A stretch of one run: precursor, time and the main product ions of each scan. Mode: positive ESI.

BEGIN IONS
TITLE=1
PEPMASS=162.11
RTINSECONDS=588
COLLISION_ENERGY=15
67.49 11
102.08 8
102.08 63
103.03 53
162.11 100
END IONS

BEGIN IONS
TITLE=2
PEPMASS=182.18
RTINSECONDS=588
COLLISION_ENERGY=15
100.10 56
122.07 33
125.06 79
157.01 40
164.09 100
166.11 62
167.04 44
182.18 50
END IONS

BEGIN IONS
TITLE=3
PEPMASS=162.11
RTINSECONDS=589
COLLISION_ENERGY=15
59.07 10
85.02 18
91.03 23
102.08 36
103.03 28
118.03 55
122.05 15
126.04 18
142.19 56
162.10 100
END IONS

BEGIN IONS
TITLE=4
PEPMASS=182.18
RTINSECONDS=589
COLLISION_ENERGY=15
121.07 15
122.07 7
165.09 7
182.18 100
END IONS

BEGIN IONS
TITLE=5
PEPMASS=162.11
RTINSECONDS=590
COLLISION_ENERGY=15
60.07 7
93.05 32
102.08 22
103.03 43
109.41 21
136.07 13
144.57 41
149.10 10
162.05 9
162.11 100
162.24 21
END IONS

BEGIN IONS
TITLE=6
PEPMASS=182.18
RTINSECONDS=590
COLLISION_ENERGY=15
100.10 14
150.03 15
165.10 12
166.12 11
182.11 17
182.19 100
END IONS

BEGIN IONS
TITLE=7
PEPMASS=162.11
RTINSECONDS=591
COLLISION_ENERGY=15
66.53 56
82.99 92
102.08 66
106.87 64
107.01 54
120.07 100
162.10 78
162.11 68
162.41 48
END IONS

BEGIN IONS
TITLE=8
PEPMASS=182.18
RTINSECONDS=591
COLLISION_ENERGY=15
109.07 42
137.10 43
153.11 28
163.33 100
164.43 35
182.19 54
END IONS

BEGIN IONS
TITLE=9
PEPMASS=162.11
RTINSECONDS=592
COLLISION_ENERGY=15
50.70 30
58.06 56
85.02 43
102.08 38
103.03 100
115.30 43
137.06 67
162.10 26
162.11 36
END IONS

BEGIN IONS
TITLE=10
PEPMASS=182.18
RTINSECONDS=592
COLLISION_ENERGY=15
56.65 31
83.08 100
98.97 90
107.05 59
135.05 53
153.10 37
154.06 63
155.11 88
182.18 100
182.19 35
END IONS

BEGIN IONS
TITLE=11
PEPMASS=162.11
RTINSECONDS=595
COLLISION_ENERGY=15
85.02 24
102.08 42
162.10 100
END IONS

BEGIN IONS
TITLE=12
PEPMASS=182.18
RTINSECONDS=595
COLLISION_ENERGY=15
83.08 34
96.06 45
107.08 74
140.09 31
153.06 47
155.08 57
182.18 100
END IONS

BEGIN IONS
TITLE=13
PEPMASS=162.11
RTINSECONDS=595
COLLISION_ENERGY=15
58.06 42
106.06 65
107.07 73
120.09 100
122.97 28
131.80 57
162.10 48
162.11 23
END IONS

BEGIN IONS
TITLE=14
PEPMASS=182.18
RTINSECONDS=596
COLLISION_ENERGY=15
84.08 36
100.01 29
101.35 24
120.01 44
122.09 36
123.71 26
124.09 55
150.03 43
182.18 100
END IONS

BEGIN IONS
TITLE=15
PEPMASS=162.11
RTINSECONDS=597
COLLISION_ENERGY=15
77.14 48
102.09 100
118.03 28
122.02 51
124.08 60
147.07 22
162.10 26
162.11 28
162.36 21
END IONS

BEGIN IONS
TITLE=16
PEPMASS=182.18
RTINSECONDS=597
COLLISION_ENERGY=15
96.06 20
106.06 19
106.06 54
112.85 63
122.09 21
132.97 28
135.05 49
150.03 45
163.18 23
168.11 82
169.75 23
182.18 100
END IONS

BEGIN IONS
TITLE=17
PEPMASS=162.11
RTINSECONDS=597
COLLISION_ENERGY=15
118.04 31
118.06 19
128.06 54
154.35 100
162.10 21
END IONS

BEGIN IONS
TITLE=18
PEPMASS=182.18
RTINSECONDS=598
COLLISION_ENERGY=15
78.03 43
98.97 21
100.10 42
107.07 22
123.05 35
136.07 25
137.06 23
165.10 57
182.18 100
182.19 37
END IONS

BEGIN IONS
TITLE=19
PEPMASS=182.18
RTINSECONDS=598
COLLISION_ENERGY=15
55.05 89
83.08 35
95.05 100
101.38 31
106.06 78
123.07 74
127.01 72
158.09 83
165.09 43
166.10 39
167.07 56
179.12 69
182.18 89
END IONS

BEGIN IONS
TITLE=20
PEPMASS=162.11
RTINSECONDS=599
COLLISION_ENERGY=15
82.99 64
95.03 62
98.92 69
102.08 71
104.04 51
105.04 100
105.57 40
118.08 49
162.11 36
END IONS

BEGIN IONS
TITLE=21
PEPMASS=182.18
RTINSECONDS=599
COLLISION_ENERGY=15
95.05 98
100.10 82
114.03 38
166.10 100
182.18 89
182.19 63
END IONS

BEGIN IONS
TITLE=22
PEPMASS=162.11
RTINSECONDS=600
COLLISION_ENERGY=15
95.05 68
103.09 73
118.08 63
162.10 100
END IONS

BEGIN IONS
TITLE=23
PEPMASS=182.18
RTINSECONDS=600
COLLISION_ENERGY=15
78.03 53
79.05 32
82.08 27
83.08 100
100.11 37
109.07 27
121.04 44
124.96 39
128.97 25
130.07 73
139.42 51
164.05 24
182.07 32
END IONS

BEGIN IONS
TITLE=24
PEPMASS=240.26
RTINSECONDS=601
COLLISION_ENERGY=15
67.05 12
83.05 18
84.07 21
96.06 12
99.08 17
107.88 16
120.08 11
123.09 10
126.09 9
129.06 26
140.96 9
153.10 24
154.07 13
157.09 36
159.07 11
161.06 9
166.06 9
172.13 11
192.97 17
197.07 20
208.56 30
211.05 17
228.26 21
240.11 13
240.26 100
240.27 99
240.34 8
240.63 9
END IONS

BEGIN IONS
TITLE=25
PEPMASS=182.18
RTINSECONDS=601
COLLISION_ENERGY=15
83.06 38
83.08 56
89.03 33
94.06 27
100.10 62
106.06 65
108.07 100
112.01 85
123.08 42
152.06 37
165.97 62
182.04 81
182.18 38
END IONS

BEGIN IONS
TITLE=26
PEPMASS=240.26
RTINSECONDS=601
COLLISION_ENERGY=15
84.07 66
91.24 29
107.05 15
129.13 16
136.08 27
137.09 15
140.96 17
148.10 19
194.57 12
198.04 10
201.07 45
213.03 11
213.04 37
215.27 19
224.96 27
225.12 16
240.23 30
240.26 100
240.27 25
240.46 17
END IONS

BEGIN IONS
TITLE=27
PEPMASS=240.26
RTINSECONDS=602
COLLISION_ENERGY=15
64.19 8
89.77 9
89.85 5
114.05 7
127.05 5
141.13 15
161.09 5
165.99 9
170.11 7
171.09 8
172.16 4
192.98 9
202.43 12
225.19 9
227.97 8
228.00 8
240.26 17
240.27 100
END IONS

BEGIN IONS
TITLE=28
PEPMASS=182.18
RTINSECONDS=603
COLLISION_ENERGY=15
81.04 69
96.06 100
100.16 57
127.05 67
141.09 52
153.06 67
158.25 88
182.18 76
END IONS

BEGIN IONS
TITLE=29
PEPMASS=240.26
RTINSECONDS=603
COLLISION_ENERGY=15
82.07 6
83.38 4
84.07 12
93.06 7
95.08 4
107.06 10
110.09 4
120.04 7
121.03 8
125.08 10
127.03 5
133.06 6
140.96 9
153.06 10
157.16 5
166.09 5
172.11 6
172.11 7
180.17 5
180.38 3
198.12 8
206.03 6
221.07 9
222.14 9
225.03 8
240.23 8
240.26 100
END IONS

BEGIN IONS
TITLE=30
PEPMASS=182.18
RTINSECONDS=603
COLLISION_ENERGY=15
54.06 16
67.05 30
83.08 20
84.07 22
95.05 19
95.08 37
98.06 16
100.10 29
149.92 100
154.08 15
159.09 32
182.10 44
182.18 59
END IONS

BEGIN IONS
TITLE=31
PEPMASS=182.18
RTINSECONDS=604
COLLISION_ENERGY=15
85.51 100
89.11 31
100.10 33
120.97 31
123.07 63
136.08 20
155.06 33
182.18 76
END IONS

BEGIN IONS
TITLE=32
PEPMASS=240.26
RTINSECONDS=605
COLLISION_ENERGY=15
58.28 4
85.08 9
124.32 6
126.10 10
145.98 13
148.06 6
149.01 18
152.02 10
159.09 4
178.13 7
180.03 7
181.09 6
186.08 6
201.11 5
213.08 6
215.08 11
223.08 7
226.13 5
235.16 4
240.13 7
240.23 7
240.26 26
240.26 100
240.27 23
END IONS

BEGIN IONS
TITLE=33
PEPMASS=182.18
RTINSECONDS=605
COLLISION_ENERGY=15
74.95 44
79.05 58
81.06 70
91.05 44
94.06 67
111.09 100
121.07 70
126.07 53
135.09 44
140.08 51
142.01 60
150.05 84
164.03 84
182.19 53
END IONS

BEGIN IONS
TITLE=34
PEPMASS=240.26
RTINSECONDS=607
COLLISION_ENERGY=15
74.43 12
112.10 18
115.05 7
153.10 7
155.07 6
155.08 11
158.07 6
165.09 6
166.76 8
172.09 6
176.98 25
181.06 8
198.07 7
200.47 8
221.16 6
240.09 8
240.23 18
240.26 100
240.42 6
END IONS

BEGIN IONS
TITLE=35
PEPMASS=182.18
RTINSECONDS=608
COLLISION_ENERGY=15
86.98 20
109.03 29
125.06 24
125.80 29
136.49 49
140.07 22
154.06 52
168.06 36
182.18 19
182.19 100
END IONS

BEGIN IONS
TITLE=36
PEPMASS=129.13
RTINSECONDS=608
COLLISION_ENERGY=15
84.07 96
86.09 56
129.13 100
END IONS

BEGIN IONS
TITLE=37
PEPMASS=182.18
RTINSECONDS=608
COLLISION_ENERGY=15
93.05 19
106.06 61
107.07 70
132.06 19
137.10 27
139.05 15
166.12 28
168.06 19
182.18 100
END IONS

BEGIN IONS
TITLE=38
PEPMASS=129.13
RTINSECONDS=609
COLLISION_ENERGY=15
84.07 100
112.10 44
END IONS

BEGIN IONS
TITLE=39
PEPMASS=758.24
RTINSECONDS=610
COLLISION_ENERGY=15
147.06 22
207.02 10
208.02 19
221.08 26
223.08 7
227.03 8
281.05 100
282.05 19
283.05 10
326.96 11
341.01 8
341.02 44
342.02 9
343.02 10
353.73 8
355.07 19
415.05 10
416.04 8
429.08 6
429.09 15
429.71 7
430.09 11
431.09 8
503.12 8
504.12 9
758.23 8
758.24 26
758.26 17
END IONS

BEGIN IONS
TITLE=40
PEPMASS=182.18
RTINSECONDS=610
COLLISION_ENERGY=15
70.05 43
75.02 34
96.06 63
98.97 64
102.04 40
148.10 100
156.09 47
182.18 72
182.19 36
END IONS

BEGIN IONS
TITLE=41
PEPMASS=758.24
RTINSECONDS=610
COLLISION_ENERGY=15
147.06 31
148.06 8
208.03 6
221.08 33
222.08 14
225.04 5
267.00 10
281.05 100
282.05 23
283.04 5
283.05 8
324.98 5
326.96 6
328.96 5
337.52 7
341.02 36
342.02 12
343.02 10
355.07 20
356.07 5
399.01 5
415.04 18
429.09 17
430.09 5
503.11 13
505.11 6
709.86 5
758.25 31
END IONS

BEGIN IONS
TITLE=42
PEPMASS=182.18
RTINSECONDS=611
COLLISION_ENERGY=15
79.03 17
95.05 45
100.10 53
130.51 28
155.10 26
165.09 50
168.05 23
182.18 100
182.19 40
END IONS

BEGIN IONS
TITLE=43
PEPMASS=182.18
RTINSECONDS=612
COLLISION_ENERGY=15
70.93 100
79.05 87
111.04 41
112.01 37
116.77 26
122.09 31
124.05 63
142.93 61
151.16 41
152.05 94
169.46 72
182.14 76
182.18 48
182.19 91
END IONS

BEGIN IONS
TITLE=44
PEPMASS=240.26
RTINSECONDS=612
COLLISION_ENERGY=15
67.83 9
73.75 7
77.03 25
81.54 8
95.10 14
111.08 8
130.20 14
131.11 6
140.96 9
168.17 12
171.08 16
178.07 28
183.11 6
184.03 11
191.00 6
191.00 16
195.14 7
198.10 9
204.10 12
221.16 6
223.17 14
226.09 11
240.07 21
240.23 42
240.26 100
END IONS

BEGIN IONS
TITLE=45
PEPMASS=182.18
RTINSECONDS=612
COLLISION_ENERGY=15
68.95 43
77.03 34
110.06 34
141.10 46
149.03 100
150.03 55
168.04 64
182.06 68
182.18 34
END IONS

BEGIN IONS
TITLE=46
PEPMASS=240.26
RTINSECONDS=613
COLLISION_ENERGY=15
70.06 16
93.05 5
112.07 10
134.07 3
150.11 6
151.14 8
154.39 4
162.02 4
178.09 12
182.09 5
194.09 5
197.04 3
203.45 18
224.10 5
228.08 4
240.23 9
240.26 100
240.58 4
END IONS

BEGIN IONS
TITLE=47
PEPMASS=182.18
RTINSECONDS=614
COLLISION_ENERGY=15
51.56 30
59.78 28
96.90 32
105.66 33
121.06 100
140.05 27
141.06 35
166.12 30
182.05 47
182.18 62
END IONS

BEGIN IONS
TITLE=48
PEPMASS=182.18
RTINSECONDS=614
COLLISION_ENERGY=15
123.07 8
140.07 14
142.98 14
145.06 6
168.07 8
182.18 100
END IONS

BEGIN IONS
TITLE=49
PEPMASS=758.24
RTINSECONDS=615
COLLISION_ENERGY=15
73.04 8
147.06 13
205.10 4
207.03 13
209.02 4
221.08 13
266.99 12
281.05 100
282.05 25
283.05 12
326.97 6
326.98 6
327.97 7
341.02 24
342.02 10
343.02 7
355.07 16
357.07 5
415.04 12
416.04 8
429.09 8
503.11 7
504.11 15
693.42 5
706.91 7
723.12 6
758.22 5
758.25 19
END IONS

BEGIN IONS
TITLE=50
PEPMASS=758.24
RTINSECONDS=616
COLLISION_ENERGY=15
57.08 9
73.04 10
147.06 42
207.03 31
209.03 9
221.08 54
267.99 9
281.05 100
282.05 34
283.05 16
327.96 10
341.01 53
341.03 9
342.01 12
342.02 16
343.02 11
355.07 30
355.08 8
416.04 23
417.04 14
429.09 25
430.09 9
503.12 22
504.11 31
505.09 10
740.37 9
743.47 10
758.24 47
END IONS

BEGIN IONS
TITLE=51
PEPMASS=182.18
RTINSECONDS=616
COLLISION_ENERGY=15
53.66 27
53.68 100
101.10 27
103.11 38
114.09 24
123.95 59
148.38 27
166.11 16
168.04 25
182.18 78
END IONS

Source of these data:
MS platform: Waters SYNAPT G2-S
